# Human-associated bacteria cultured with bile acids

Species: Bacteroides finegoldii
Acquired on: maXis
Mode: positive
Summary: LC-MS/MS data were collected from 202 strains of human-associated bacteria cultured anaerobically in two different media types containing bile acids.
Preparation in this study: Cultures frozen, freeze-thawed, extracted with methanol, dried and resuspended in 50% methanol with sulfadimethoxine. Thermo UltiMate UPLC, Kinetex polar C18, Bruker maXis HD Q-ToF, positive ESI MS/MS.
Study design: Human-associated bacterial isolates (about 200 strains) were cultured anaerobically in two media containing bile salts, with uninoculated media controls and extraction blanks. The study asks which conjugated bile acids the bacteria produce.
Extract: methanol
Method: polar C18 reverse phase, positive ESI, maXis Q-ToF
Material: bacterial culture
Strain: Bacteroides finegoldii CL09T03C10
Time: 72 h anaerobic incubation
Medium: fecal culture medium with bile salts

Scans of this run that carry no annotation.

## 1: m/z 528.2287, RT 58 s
[85.027,2],
[86.094,3],
[97.029,3],
[115.040,11],
[131.058,7],
[133.050,2],
[144.104,3],
[148.060,3],
[152.056,3],
[155.084,3],
[157.100,2],
[173.132,2],
[190.072,3],
[200.129,27],
[201.133,6],
[202.142,2],
[210.111,4],
[218.137,13],
[228.124,15],
[229.126,4],
[242.079,2],
[246.134,100],
[247.140,11],
[248.140,3],
[264.145,2],
[378.171,3],
[464.209,3],
[511.215,3]

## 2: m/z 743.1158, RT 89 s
[105.070,21],
[122.096,13],
[123.102,3],
[212.063,4],
[217.032,3],
[294.185,3],
[317.097,3],
[345.169,3],
[349.144,3],
[354.003,3],
[368.042,4],
[373.254,4],
[376.030,3],
[440.173,3],
[453.145,3],
[461.030,3],
[469.539,3],
[489.971,3],
[502.988,3],
[509.239,3],
[509.397,4],
[515.136,4],
[543.192,3],
[574.050,4],
[578.198,3],
[621.966,3],
[622.032,100],
[623.033,11]

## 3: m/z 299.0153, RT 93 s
[84.081,13],
[86.060,14],
[86.097,20],
[105.070,14],
[111.059,14],
[114.033,15],
[114.060,17],
[120.078,24],
[129.106,16],
[154.939,14],
[158.116,23],
[159.113,19],
[169.044,13],
[174.137,13],
[177.968,13],
[179.021,14],
[179.982,15],
[180.994,28],
[182.099,13],
[197.098,14],
[199.869,15],
[227.000,21],
[234.113,36],
[254.014,19],
[255.011,15],
[262.103,32],
[280.119,21],
[299.017,100]

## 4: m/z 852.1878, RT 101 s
[86.097,17],
[185.165,4],
[224.049,8],
[229.156,100],
[230.162,9],
[231.170,73],
[232.175,14],
[235.134,5],
[263.074,6],
[269.107,5],
[288.103,4],
[318.133,5],
[357.217,6],
[404.889,5],
[430.199,8],
[431.073,4],
[462.050,6],
[478.097,5],
[489.112,6],
[565.156,6],
[622.022,32],
[644.007,12],
[663.676,7],
[672.303,6],
[696.513,7],
[712.434,8],
[719.554,8],
[831.546,6]

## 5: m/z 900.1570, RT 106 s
[116.072,23],
[117.077,3],
[121.066,2],
[136.075,26],
[137.079,6],
[262.110,5],
[279.135,100],
[280.138,15],
[281.141,3]

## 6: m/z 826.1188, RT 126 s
[146.060,2],
[188.071,29],
[189.074,7],
[205.097,15],
[622.030,100],
[623.033,17],
[624.023,3]

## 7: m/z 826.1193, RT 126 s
[146.060,4],
[188.071,32],
[189.075,3],
[205.098,11],
[622.029,100],
[623.031,15]

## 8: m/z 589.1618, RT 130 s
[86.097,4],
[127.096,3],
[128.074,3],
[136.063,7],
[144.086,6],
[146.059,15],
[169.100,3],
[170.066,4],
[173.058,4],
[188.070,100],
[189.073,10],
[192.032,13],
[193.032,3],
[194.045,6],
[205.094,9],
[246.971,3],
[274.097,3],
[294.018,4],
[305.131,3],
[307.907,3],
[313.053,5],
[355.831,3],
[367.067,3],
[385.089,4],
[388.159,4],
[402.070,3],
[476.206,3],
[477.204,3]

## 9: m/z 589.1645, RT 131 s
[118.066,5],
[136.065,6],
[144.083,9],
[146.059,25],
[166.098,5],
[188.071,100],
[189.073,17],
[190.089,10],
[192.032,26],
[193.041,6],
[194.049,11],
[197.099,5],
[206.099,9],
[248.082,5],
[251.035,6],
[257.022,5],
[270.047,5],
[271.194,6],
[283.097,6],
[315.047,5],
[316.017,5],
[339.075,14],
[415.152,5],
[416.145,5],
[477.436,5],
[521.224,6],
[555.254,5],
[568.226,5]

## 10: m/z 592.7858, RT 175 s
[116.070,16],
[157.063,20],
[158.100,16],
[187.110,41],
[213.089,16],
[213.120,22],
[382.666,26],
[386.106,15],
[393.286,14],
[412.704,15],
[421.213,62],
[428.703,23],
[435.197,20],
[463.744,29],
[464.241,19],
[477.219,17],
[485.729,15],
[486.229,17],
[522.253,19],
[535.268,64],
[535.770,17],
[544.255,73],
[544.768,24],
[545.260,18],
[584.283,23],
[590.328,20],
[591.284,19],
[592.787,100]

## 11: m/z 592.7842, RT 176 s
[116.066,12],
[155.083,11],
[187.105,29],
[211.149,13],
[274.051,10],
[316.149,20],
[343.123,11],
[349.686,15],
[387.173,10],
[412.702,23],
[421.218,50],
[421.720,15],
[422.221,29],
[428.208,10],
[429.706,14],
[444.186,9],
[465.233,9],
[477.228,14],
[479.228,17],
[486.734,19],
[492.238,22],
[492.741,10],
[497.731,10],
[521.261,31],
[535.269,47],
[535.766,30],
[584.274,17],
[592.787,100]

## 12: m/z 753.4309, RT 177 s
[116.070,17],
[147.076,20],
[167.079,28],
[169.136,23],
[212.101,24],
[213.087,20],
[213.122,23],
[229.155,74],
[230.120,38],
[240.099,27],
[244.129,17],
[245.115,19],
[258.109,45],
[360.194,20],
[409.208,46],
[436.222,26],
[437.204,44],
[456.208,22],
[566.214,18],
[624.878,100],
[625.367,19],
[642.338,21],
[727.255,19],
[744.409,28],
[744.935,27],
[745.432,36],
[745.923,35],
[753.436,51]

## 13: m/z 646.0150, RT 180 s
[86.098,17],
[126.077,10],
[136.082,23],
[173.129,33],
[184.148,15],
[205.102,15],
[213.124,100],
[226.113,12],
[243.109,11],
[244.130,10],
[256.159,10],
[284.136,11],
[305.137,10],
[385.176,10],
[415.235,40],
[419.118,13],
[421.680,11],
[469.136,11],
[470.304,10],
[477.720,12],
[488.774,10],
[491.750,10],
[495.091,15],
[508.962,10],
[514.262,12],
[579.311,14],
[643.341,10],
[644.009,37]

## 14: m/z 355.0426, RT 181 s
[86.098,35],
[123.116,8],
[197.126,7],
[205.035,7],
[206.029,20],
[208.041,9],
[221.044,17],
[223.033,7],
[223.054,16],
[233.038,23],
[234.039,7],
[235.052,36],
[237.034,32],
[247.020,18],
[252.032,25],
[253.038,13],
[260.840,7],
[262.049,12],
[263.043,18],
[265.028,100],
[266.032,14],
[267.028,23],
[275.054,9],
[276.051,10],
[281.062,25],
[308.048,7],
[309.025,8],
[309.057,17]

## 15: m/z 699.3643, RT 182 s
[116.074,2],
[120.085,2],
[169.134,2],
[197.131,1],
[215.137,1],
[263.144,1],
[320.171,1],
[338.133,3],
[377.231,1],
[437.210,4],
[438.200,2],
[439.198,1],
[481.115,1],
[507.796,1],
[511.255,1],
[550.287,1],
[568.321,2],
[579.326,5],
[579.815,3],
[580.324,2],
[627.830,2],
[628.339,1],
[634.292,2],
[650.834,6],
[651.332,3],
[651.845,1],
[697.803,2],
[699.365,100]

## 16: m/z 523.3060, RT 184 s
[110.072,35],
[155.078,3],
[166.067,3],
[183.148,3],
[199.072,4],
[222.161,2],
[223.154,7],
[229.154,100],
[230.161,14],
[244.100,4],
[251.151,10],
[311.172,3],
[352.687,3],
[357.184,3],
[376.196,3],
[384.441,2],
[418.956,2],
[448.233,7],
[449.209,2],
[462.295,2],
[466.249,12],
[467.256,2],
[476.227,11],
[477.228,4],
[494.236,25],
[495.238,4],
[495.753,2],
[496.241,3]

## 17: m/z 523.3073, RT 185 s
[83.062,5],
[86.098,13],
[110.072,33],
[183.152,4],
[223.158,12],
[226.082,5],
[229.155,100],
[230.158,18],
[233.136,3],
[244.094,7],
[245.099,3],
[251.150,10],
[261.135,5],
[296.149,3],
[330.197,3],
[347.188,3],
[357.178,6],
[364.235,5],
[365.202,7],
[376.194,5],
[425.237,3],
[448.227,8],
[449.213,9],
[466.240,21],
[467.235,7],
[476.233,11],
[494.237,26],
[495.235,5]

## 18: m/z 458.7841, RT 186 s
[110.072,43],
[137.059,12],
[152.052,11],
[170.080,11],
[200.140,25],
[212.099,16],
[223.145,17],
[228.131,12],
[229.154,100],
[230.159,23],
[247.086,12],
[248.956,13],
[251.147,37],
[252.163,15],
[275.204,12],
[311.021,12],
[319.050,14],
[325.194,11],
[341.033,14],
[347.185,40],
[352.910,12],
[363.438,12],
[365.193,90],
[366.198,15],
[376.195,12],
[391.206,14],
[392.225,16],
[427.313,12]

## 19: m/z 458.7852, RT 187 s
[86.095,19],
[100.024,6],
[110.071,25],
[120.085,7],
[183.149,18],
[198.140,7],
[200.134,9],
[223.159,7],
[229.155,100],
[233.136,7],
[251.152,18],
[261.137,7],
[271.121,8],
[274.167,7],
[279.149,14],
[306.161,7],
[320.173,10],
[326.191,7],
[347.183,8],
[348.169,7],
[360.182,7],
[365.193,45],
[366.194,9],
[374.212,10],
[420.216,8],
[432.113,6],
[447.088,7],
[457.264,10]

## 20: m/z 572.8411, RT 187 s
[84.050,14],
[110.070,22],
[116.070,88],
[183.150,21],
[187.109,63],
[201.123,17],
[215.102,22],
[223.163,13],
[224.163,13],
[229.157,100],
[230.158,23],
[251.152,34],
[252.147,24],
[273.149,12],
[307.169,14],
[311.142,21],
[314.182,13],
[343.155,23],
[344.139,19],
[385.452,15],
[443.116,14],
[452.208,14],
[458.191,18],
[461.288,30],
[471.001,14],
[479.719,15],
[495.225,16],
[565.307,37]

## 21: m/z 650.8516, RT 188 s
[86.097,14],
[133.060,10],
[136.074,10],
[173.128,21],
[201.126,32],
[213.086,16],
[213.119,7],
[229.119,12],
[230.114,100],
[231.121,17],
[233.128,9],
[243.133,9],
[300.199,12],
[303.101,8],
[337.224,47],
[338.226,15],
[340.158,12],
[365.222,18],
[369.211,7],
[402.246,7],
[408.158,7],
[456.244,7],
[463.256,12],
[551.544,7],
[581.350,8],
[594.324,17],
[609.329,7],
[610.337,7]

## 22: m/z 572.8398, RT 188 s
[86.099,18],
[110.071,15],
[116.073,28],
[187.107,27],
[211.148,11],
[212.106,12],
[212.150,12],
[215.104,18],
[223.149,14],
[229.119,14],
[229.155,100],
[247.075,12],
[251.137,14],
[338.184,16],
[339.157,11],
[350.968,11],
[375.097,11],
[392.215,11],
[397.711,11],
[401.683,10],
[403.209,11],
[441.493,11],
[452.213,17],
[494.231,11],
[495.220,19],
[525.827,11],
[565.302,17],
[566.309,13]

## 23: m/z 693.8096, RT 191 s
[86.095,21],
[159.076,28],
[159.092,35],
[183.146,18],
[188.071,100],
[205.099,47],
[207.108,27],
[211.147,28],
[212.105,17],
[229.156,17],
[249.027,19],
[272.093,17],
[279.133,47],
[316.159,16],
[325.189,16],
[326.168,16],
[347.157,16],
[374.048,17],
[456.668,20],
[466.225,17],
[513.288,15],
[516.215,27],
[531.008,15],
[571.229,15],
[591.261,17],
[645.278,16],
[647.280,16],
[658.760,17]

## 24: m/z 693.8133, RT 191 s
[99.057,15],
[116.069,14],
[159.077,33],
[166.078,17],
[184.155,15],
[185.093,19],
[188.072,100],
[189.080,14],
[205.099,49],
[217.087,22],
[229.159,18],
[279.132,35],
[280.200,16],
[377.251,13],
[395.105,15],
[404.063,13],
[443.312,14],
[456.247,16],
[472.210,20],
[568.887,16],
[581.885,15],
[595.064,14],
[604.256,17],
[644.044,15],
[644.894,14],
[648.303,19],
[690.315,19],
[691.342,18]

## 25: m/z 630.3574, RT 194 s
[110.067,12],
[136.073,9],
[169.134,12],
[182.119,10],
[187.080,7],
[187.112,18],
[208.015,7],
[216.098,9],
[227.176,9],
[229.153,100],
[230.159,10],
[291.859,7],
[317.156,8],
[321.126,8],
[342.837,7],
[374.891,7],
[391.250,10],
[411.176,9],
[414.172,7],
[425.154,8],
[425.880,7],
[445.735,7],
[488.153,7],
[492.660,7],
[543.213,9],
[555.609,8],
[581.100,7],
[627.318,7]

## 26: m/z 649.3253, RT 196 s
[84.045,13],
[187.110,16],
[298.229,13],
[299.109,14],
[322.720,11],
[330.145,12],
[375.161,13],
[390.941,12],
[414.704,11],
[435.965,11],
[438.495,11],
[438.987,14],
[455.353,15],
[477.770,25],
[478.167,12],
[489.209,11],
[493.313,11],
[498.132,16],
[504.260,12],
[510.751,11],
[542.783,19],
[555.620,10],
[557.551,11],
[592.319,14],
[592.784,31],
[607.341,10],
[640.778,11],
[649.327,100]

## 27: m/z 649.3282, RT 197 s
[147.084,9],
[163.074,10],
[187.108,11],
[213.125,8],
[229.150,12],
[282.113,17],
[286.140,8],
[324.231,10],
[412.721,10],
[462.248,9],
[478.260,13],
[494.183,9],
[513.666,10],
[521.248,14],
[533.285,9],
[535.255,18],
[535.779,10],
[542.284,10],
[542.782,9],
[583.301,9],
[591.815,13],
[591.843,10],
[592.798,18],
[593.280,11],
[640.818,12],
[641.317,11],
[641.365,12],
[649.329,100]

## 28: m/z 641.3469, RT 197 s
[110.073,13],
[187.111,36],
[200.070,11],
[211.141,11],
[215.107,17],
[229.156,100],
[230.144,11],
[245.100,12],
[251.151,15],
[260.153,18],
[333.150,12],
[342.964,12],
[365.440,12],
[366.168,10],
[433.402,10],
[437.270,11],
[461.271,20],
[465.754,11],
[470.727,13],
[483.149,16],
[494.069,11],
[542.029,12],
[567.275,13],
[574.364,10],
[575.348,13],
[611.299,10],
[625.234,12],
[641.342,38]

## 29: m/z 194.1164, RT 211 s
[76.930,6],
[84.939,6],
[84.962,9],
[97.966,5],
[107.050,62],
[108.062,4],
[110.993,5],
[111.946,8],
[118.920,4],
[119.949,4],
[120.042,5],
[131.945,5],
[133.916,4],
[135.044,100],
[136.053,9],
[136.931,11],
[138.019,5],
[151.930,3],
[152.902,4],
[153.136,7],
[153.957,11],
[154.080,7],
[160.906,5],
[161.938,5],
[177.105,6],
[188.922,4],
[194.118,6]

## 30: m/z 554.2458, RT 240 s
[95.087,1],
[122.059,1],
[148.003,1],
[155.000,1],
[176.114,1],
[200.238,1],
[203.071,1],
[235.059,1],
[271.128,1],
[298.220,1],
[353.047,1],
[355.160,1],
[369.657,1],
[393.044,1],
[441.175,1],
[449.256,2],
[471.086,1],
[486.248,1],
[487.681,1],
[500.214,2],
[518.228,6],
[519.227,1],
[521.814,1],
[536.235,13],
[536.393,2],
[537.243,5],
[538.225,3],
[554.246,100]

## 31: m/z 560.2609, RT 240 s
[126.054,3],
[177.956,4],
[212.062,4],
[242.953,3],
[256.040,3],
[270.196,3],
[279.066,3],
[298.862,3],
[305.147,3],
[323.953,4],
[329.180,3],
[339.276,3],
[356.263,3],
[360.441,5],
[371.198,3],
[375.222,3],
[416.663,3],
[464.011,3],
[481.162,3],
[492.318,3],
[500.078,3],
[504.251,3],
[516.185,3],
[522.238,5],
[534.195,4],
[554.247,6],
[558.240,8],
[560.265,100]

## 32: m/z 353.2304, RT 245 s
[95.080,12],
[140.071,11],
[157.097,10],
[159.038,14],
[159.084,13],
[183.032,9],
[185.099,11],
[194.057,12],
[195.020,12],
[220.063,14],
[234.926,11],
[242.026,10],
[260.174,11],
[264.941,11],
[270.915,12],
[274.190,10],
[280.109,10],
[281.063,12],
[288.929,11],
[290.959,11],
[300.202,13],
[305.180,11],
[312.992,12],
[314.915,12],
[323.047,12],
[328.889,15],
[329.914,12],
[353.229,100]

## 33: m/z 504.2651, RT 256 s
[77.979,5],
[115.961,6],
[133.975,6],
[182.095,5],
[186.875,6],
[264.986,6],
[277.048,5],
[277.964,6],
[278.847,5],
[281.885,5],
[299.119,4],
[300.113,5],
[307.019,5],
[312.854,5],
[330.402,5],
[360.237,4],
[377.905,6],
[398.947,5],
[400.702,5],
[402.405,7],
[406.080,6],
[431.000,4],
[443.272,5],
[450.233,5],
[468.227,5],
[486.254,21],
[487.252,17],
[504.264,100]

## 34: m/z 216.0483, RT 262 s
[91.055,6],
[92.902,10],
[97.993,8],
[105.071,6],
[110.919,6],
[129.069,17],
[132.973,7],
[145.068,6],
[146.019,5],
[151.941,7],
[153.942,7],
[154.063,9],
[154.942,6],
[155.069,6],
[158.931,7],
[171.033,9],
[173.031,6],
[181.024,6],
[183.074,12],
[186.930,7],
[188.060,6],
[188.127,7],
[189.037,7],
[198.036,17],
[201.027,77],
[214.032,6],
[214.165,7],
[216.047,100]

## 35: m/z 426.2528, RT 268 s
[119.087,5],
[147.115,6],
[197.133,6],
[211.150,6],
[225.166,16],
[227.145,8],
[235.150,11],
[239.180,7],
[245.154,5],
[253.162,6],
[253.194,9],
[257.157,5],
[259.170,6],
[285.187,6],
[297.182,5],
[299.199,6],
[311.199,7],
[317.228,11],
[335.239,48],
[336.242,14],
[353.247,100],
[354.253,30],
[355.260,7],
[371.256,31],
[372.259,11],
[411.179,5],
[417.749,5],
[426.252,6]

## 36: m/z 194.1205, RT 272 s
[77.040,16],
[84.963,7],
[89.962,7],
[91.054,8],
[103.957,7],
[105.069,8],
[107.050,79],
[108.051,10],
[122.111,10],
[131.920,4],
[135.046,100],
[136.048,6],
[136.933,7],
[137.039,4],
[139.008,6],
[150.935,5],
[151.075,7],
[158.937,7],
[167.018,9],
[168.932,11],
[172.036,14],
[178.924,7],
[180.909,8],
[183.908,7],
[186.923,6],
[188.920,5]

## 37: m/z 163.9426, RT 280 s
[83.933,12],
[84.961,100],
[91.056,14],
[94.904,10],
[97.994,15],
[103.053,15],
[107.046,10],
[120.085,16],
[130.958,10],
[136.989,8],
[157.975,10]

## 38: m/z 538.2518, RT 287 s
[86.085,3],
[104.106,3],
[107.072,4],
[141.996,3],
[197.124,3],
[216.900,3],
[218.984,4],
[237.069,4],
[248.907,4],
[255.055,3],
[260.884,3],
[261.896,3],
[304.922,4],
[340.226,4],
[357.079,4],
[357.793,4],
[384.199,3],
[391.937,3],
[420.823,4],
[445.203,4],
[465.106,5],
[466.147,4],
[486.245,3],
[501.539,4],
[502.230,9],
[503.230,6],
[520.236,15],
[538.252,100]

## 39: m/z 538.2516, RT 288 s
[136.931,3],
[139.005,3],
[184.071,3],
[234.876,3],
[265.009,4],
[312.126,4],
[319.041,6],
[320.795,4],
[322.944,5],
[324.089,5],
[330.785,4],
[377.826,3],
[399.052,5],
[403.947,3],
[413.305,4],
[423.325,3],
[424.999,4],
[434.115,4],
[459.494,5],
[469.567,4],
[502.228,11],
[502.938,3],
[503.239,4],
[519.181,3],
[520.242,30],
[521.161,4],
[521.236,4],
[538.247,100]

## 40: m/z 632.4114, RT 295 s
[245.152,3],
[337.255,7],
[355.264,100],
[356.267,23],
[357.272,5],
[373.274,22],
[374.276,8],
[410.762,3],
[419.265,2],
[428.269,2],
[429.228,2],
[431.278,10],
[447.243,19],
[448.245,5],
[465.252,33],
[466.254,9],
[483.263,8],
[484.271,3]

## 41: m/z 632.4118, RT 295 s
[159.116,3],
[195.138,3],
[207.137,3],
[227.178,3],
[337.250,3],
[355.263,100],
[356.267,35],
[357.279,2],
[373.274,24],
[374.274,9],
[410.256,5],
[410.768,3],
[419.258,2],
[419.767,2],
[429.236,2],
[431.275,15],
[432.277,4],
[447.240,13],
[448.247,3],
[465.250,25],
[466.257,6],
[467.249,4],
[483.263,7],
[484.268,3]

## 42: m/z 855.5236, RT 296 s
[129.104,4],
[158.912,5],
[243.183,4],
[247.173,4],
[355.266,7],
[356.268,5],
[411.222,4],
[426.267,6],
[431.274,4],
[435.261,7],
[447.251,22],
[448.253,16],
[465.251,36],
[466.272,22],
[467.242,7],
[483.260,9],
[523.349,5],
[532.694,4],
[634.771,6],
[649.884,5],
[651.878,4],
[677.838,4],
[724.147,4],
[747.868,4],
[770.302,4],
[794.693,5],
[839.561,4],
[855.530,100]

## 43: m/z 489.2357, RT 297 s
[80.948,100],
[82.945,26],
[99.987,14],
[107.087,37],
[121.103,24],
[223.151,17],
[227.152,13],
[234.134,18],
[259.169,13],
[337.258,20],
[355.263,34],
[356.264,17],
[375.167,16],
[409.194,15],
[411.224,27],
[420.726,18],
[429.230,33],
[431.279,96],
[432.299,13],
[433.241,38],
[447.240,83],
[448.245,14],
[453.257,35],
[458.259,16],
[465.256,79],
[466.260,14],
[471.268,17],
[483.269,21]

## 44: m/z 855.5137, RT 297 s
[290.143,10],
[341.165,13],
[355.262,19],
[356.266,19],
[403.162,12],
[414.154,16],
[425.369,15],
[431.284,11],
[447.243,39],
[453.253,10],
[465.252,100],
[466.253,36],
[467.258,12],
[487.248,11],
[488.277,14],
[515.176,12],
[515.721,11],
[562.713,13],
[572.722,14],
[624.668,12],
[651.383,13],
[661.246,17],
[666.409,14],
[670.355,14],
[673.142,17],
[733.816,15],
[745.753,16],
[759.658,13]

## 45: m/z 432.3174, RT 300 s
[81.077,60],
[121.101,35],
[130.052,34],
[170.033,35],
[171.890,55],
[172.101,50],
[202.163,40],
[209.131,39],
[211.148,35],
[212.153,38],
[213.170,33],
[228.060,46],
[234.950,35],
[243.184,48],
[278.927,44],
[297.861,38],
[314.944,54],
[315.892,38],
[329.108,41],
[331.221,34],
[331.805,48],
[355.259,45],
[359.255,100],
[374.911,43],
[415.174,45],
[419.217,37],
[427.186,37],
[430.247,39]

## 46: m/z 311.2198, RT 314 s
[82.982,7],
[84.966,13],
[102.973,12],
[105.067,11],
[136.933,9],
[138.016,9],
[158.974,7],
[164.931,7],
[167.057,11],
[174.900,8],
[176.937,9],
[180.888,10],
[186.864,8],
[186.921,10],
[206.852,8],
[214.966,10],
[224.949,10],
[227.870,9],
[237.098,8],
[248.912,10],
[259.850,7],
[260.918,8],
[261.109,8],
[263.859,8],
[268.259,8],
[274.903,8],
[296.123,13],
[311.219,100]

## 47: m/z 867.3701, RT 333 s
[137.059,4],
[261.134,5],
[286.997,9],
[394.157,4],
[437.201,8],
[447.412,4],
[448.071,4],
[453.167,100],
[454.170,41],
[455.156,7],
[455.804,4],
[456.162,7],
[456.976,4],
[476.522,3],
[509.820,4],
[524.899,3],
[552.942,4],
[563.689,3],
[565.573,4],
[575.304,4],
[580.979,4],
[625.940,4],
[634.231,5],
[684.370,4],
[686.001,3],
[702.484,4],
[727.170,3],
[750.570,4]

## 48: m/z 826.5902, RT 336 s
[109.102,6],
[138.057,6],
[184.071,11],
[232.069,5],
[264.265,5],
[298.315,12],
[312.869,7],
[315.014,5],
[340.329,7],
[417.992,8],
[432.423,5],
[432.782,5],
[450.916,5],
[476.994,8],
[512.861,5],
[513.264,8],
[523.753,6],
[531.137,5],
[548.538,9],
[561.624,5],
[566.554,100],
[567.556,11],
[568.555,8],
[578.133,6],
[644.680,6],
[662.674,5],
[664.991,5],
[824.470,7]

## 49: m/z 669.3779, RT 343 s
[80.950,13],
[116.975,9],
[123.045,10],
[124.121,13],
[304.000,10],
[314.125,12],
[328.919,11],
[408.169,13],
[418.790,11],
[430.775,9],
[438.891,14],
[444.664,13],
[457.369,13],
[467.928,10],
[469.032,12],
[486.489,9],
[489.033,11],
[509.192,11],
[522.712,9],
[527.892,13],
[575.135,11],
[578.320,10],
[586.810,12],
[604.599,11],
[608.933,10],
[626.267,9],
[637.320,12],
[669.368,100]

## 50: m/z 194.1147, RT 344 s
[85.945,4],
[90.905,4],
[93.072,16],
[94.004,7],
[96.082,5],
[100.994,6],
[107.051,46],
[107.073,6],
[114.963,6],
[116.000,8],
[116.933,4],
[121.088,6],
[123.966,8],
[125.073,6],
[126.922,8],
[128.947,6],
[131.028,4],
[133.930,4],
[134.965,5],
[135.045,100],
[144.960,10],
[149.058,5],
[149.106,8],
[149.925,4],
[153.017,4],
[168.913,9],
[171.051,6],
[180.912,6]

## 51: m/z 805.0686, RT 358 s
[357.279,8],
[358.284,2],
[415.283,100],
[416.286,20],
[417.291,2],
[433.292,16],
[434.298,3],
[608.419,5],
[608.924,3]
